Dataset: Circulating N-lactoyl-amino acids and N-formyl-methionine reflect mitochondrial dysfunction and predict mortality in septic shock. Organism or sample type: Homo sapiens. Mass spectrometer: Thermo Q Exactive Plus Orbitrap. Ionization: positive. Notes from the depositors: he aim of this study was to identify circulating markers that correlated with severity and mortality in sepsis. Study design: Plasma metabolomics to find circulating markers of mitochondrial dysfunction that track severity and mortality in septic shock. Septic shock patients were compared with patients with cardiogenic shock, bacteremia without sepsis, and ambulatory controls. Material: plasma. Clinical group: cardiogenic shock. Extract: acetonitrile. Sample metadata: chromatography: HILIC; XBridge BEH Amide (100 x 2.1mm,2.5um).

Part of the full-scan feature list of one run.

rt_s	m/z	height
146	126.091	2.8e4
146	132.102	2.8e4
146	195.124	2.7e4
146	152.070	2.7e4
147	500.275	2.1e5
147	83.060	1.9e5
147	540.365	1.5e5
147	484.164	1.5e5
147	524.274	1.3e5
147	476.275	1.2e5
147	129.066	1.2e5
147	104.992	1.1e5
147	386.290	1.1e5
147	328.186	9.0e4
147	311.117	8.5e4
147	168.065	7.6e4
147	329.251	7.0e4
147	356.138	6.6e4
147	328.033	6.5e4
147	338.232	6.4e4
147	134.081	6.0e4
147	177.077	5.1e4
147	148.097	4.2e4
147	149.071	3.7e4
147	147.076	3.3e4
147	103.095	3.3e4
147	258.127	3.2e4
147	331.107	3.2e4
147	915.811	3.1e4
147	615.244	2.9e4
147	153.091	2.9e4
147	120.056	2.9e4
147	289.118	2.8e4
147	319.128	2.7e4
148	109.032	1.1e5
148	490.290	8.1e4
148	150.055	4.3e4
148	145.097	3.8e4
149	452.277	5.7e4
151	302.232	1.7e5
151	126.066	6.4e4
151	516.249	2.9e4
151	477.279	2.8e4
151	313.165	2.8e4
152	124.897	3.2e4
153	285.119	3.3e5
153	96.044	9.2e4
153	167.079	5.5e4
153	307.101	5.2e4
153	154.061	5.0e4
153	253.069	3.8e4
153	126.895	3.0e4
155	114.091	4.3e5
155	312.216	1.5e5
155	471.180	1.4e5
155	266.161	5.9e4
155	155.154	3.9e4
155	140.068	3.6e4
155	153.077	3.5e4
155	167.154	2.7e4
156	121.072	3.9e5
156	483.180	3.8e5
156	102.066	2.1e5
156	283.139	6.0e4
156	238.141	5.1e4
156	234.043	3.9e4
156	418.244	3.6e4
157	172.040	2.6e5
160	86.060	3.0e5
160	150.058	1.6e5
160	526.264	7.7e4
160	113.071	7.6e4
160	360.239	4.9e4
160	167.106	4.0e4
160	167.067	3.8e4
160	310.155	3.6e4
160	123.941	3.3e4
161	167.069	5.1e4
161	199.082	4.6e4
161	781.554	2.8e4
162	122.071	1.2e5
162	167.083	1.1e5
162	253.129	8.7e4
162	167.104	5.4e4
162	85.028	4.8e4
162	167.116	4.5e4
163	139.098	3.0e5
163	533.325	7.4e4
163	211.119	4.9e4
163	291.250	3.5e4
164	168.090	6.3e5
164	81.045	3.2e5
164	432.310	2.6e5
164	450.321	2.6e5
164	118.123	2.6e5
164	198.149	7.6e4
164	142.061	7.2e4
164	291.253	6.8e4
164	287.232	5.2e4
164	144.927	5.0e4
164	335.026	3.9e4
164	550.290	3.8e4
164	291.257	2.8e4
166	534.315	2.2e5
166	414.300	1.7e5
166	333.028	8.4e4
166	358.258	6.1e4
166	216.159	4.6e4
166	101.107	4.2e4
166	245.095	3.7e4
166	359.138	3.1e4
166	267.077	2.7e4
167	329.091	8.0e4
167	313.217	7.8e4
167	300.217	7.0e4
167	129.102	6.2e4
167	467.347	4.3e4
167	239.150	3.0e4
167	247.100	2.9e4
168	389.131	8.0e5
168	310.201	7.8e5
168	128.082	3.3e5
168	347.101	3.0e5
168	154.097	1.1e5
168	235.119	8.5e4
168	369.083	8.3e4
168	290.229	5.8e4
168	470.287	4.4e4
168	167.075	4.2e4
168	162.058	3.6e4
168	391.065	3.3e4
169	140.082	1.9e5
169	135.997	1.1e5
169	411.133	8.1e4
169	271.165	5.3e4
169	245.128	4.6e4
169	212.103	3.7e4
169	429.143	2.9e4
171	137.046	6.4e4
172	291.229	1.7e5
172	132.987	1.7e5
172	494.285	4.3e4
173	291.222	8.2e4
173	433.314	7.2e4
173	360.274	5.1e4
173	473.306	4.6e4
173	163.034	2.7e4
174	105.033	2.5e5
174	180.065	2.4e5
174	202.086	1.8e5
174	479.228	1.7e5
174	314.171	1.2e5
174	230.086	6.2e4
174	240.003	5.9e4
174	166.109	4.3e4
174	293.147	4.1e4
174	115.050	4.0e4
174	309.007	3.9e4
174	225.032	3.0e4
174	430.161	2.8e4
174	572.288	2.7e4
176	245.186	5.9e4
176	283.047	2.9e4
178	472.303	1.5e5
178	125.071	1.3e5
178	231.093	9.1e4
178	190.050	4.7e4
178	188.054	3.6e4
178	331.089	3.4e4
180	308.085	5.2e5
180	305.085	3.9e5
180	324.059	2.5e5
180	112.050	1.5e5
180	341.156	1.4e5
180	321.059	1.3e5
180	166.072	1.3e5
180	581.238	1.2e5
180	138.066	9.1e4
180	299.117	8.1e4
180	315.134	7.1e4
180	215.069	6.2e4
180	317.056	6.0e4
180	480.232	5.5e4
180	173.078	4.2e4
180	386.123	3.7e4
180	477.213	3.7e4
180	108.056	3.5e4
181	154.061	4.1e5
181	286.103	2.8e5
181	283.103	1.5e5
181	136.062	1.4e5
181	141.139	1.3e5
181	261.065	1.3e5
181	359.124	9.5e4
181	146.081	7.0e4
181	585.261	4.4e4
181	198.081	4.0e4
181	583.756	3.1e4
181	135.092	3.0e4
182	151.061	4.1e5
